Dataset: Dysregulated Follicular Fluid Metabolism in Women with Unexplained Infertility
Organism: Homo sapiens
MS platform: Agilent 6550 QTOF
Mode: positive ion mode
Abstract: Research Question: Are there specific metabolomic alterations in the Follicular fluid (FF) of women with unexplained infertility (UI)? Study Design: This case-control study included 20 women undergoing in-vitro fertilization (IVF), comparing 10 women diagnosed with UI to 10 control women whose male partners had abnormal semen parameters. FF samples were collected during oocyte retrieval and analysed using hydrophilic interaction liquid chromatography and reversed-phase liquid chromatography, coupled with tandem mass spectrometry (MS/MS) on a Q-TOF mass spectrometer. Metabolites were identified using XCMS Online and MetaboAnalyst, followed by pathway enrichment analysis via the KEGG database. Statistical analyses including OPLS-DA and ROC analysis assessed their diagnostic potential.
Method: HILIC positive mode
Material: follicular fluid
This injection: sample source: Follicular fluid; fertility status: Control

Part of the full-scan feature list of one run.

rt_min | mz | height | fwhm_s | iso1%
21.84 | 254.195 | 2.2e3 | 87 | -
21.84 | 572.483 | 1.9e3 | 134 | -
21.92 | 321.159 | 2.1e3 | 60 | -
21.92 | 223.153 | 1.8e3 | 43 | -
21.98 | 280.179 | 2.5e3 | 56 | -
22.07 | 295.247 | 1.7e3 | 26 | -
22.13 | 290.121 | 1.8e3 | 64 | -
22.13 | 219.085 | 1.8e3 | 26 | -
22.35 | 454.264 | 2.5e3 | 51 | -
22.35 | 377.259 | 2.1e3 | 62 | -
22.41 | 509.306 | 1.9e3 | 51 | -
22.41 | 317.213 | 1.7e3 | 34 | -
22.49 | 139.085 | 1.9e3 | 34 | -
22.49 | 445.208 | 1.7e3 | 38 | -
22.69 | 276.085 | 3.4e3 | 41 | -
22.69 | 632.342 | 1.7e3 | 34 | -
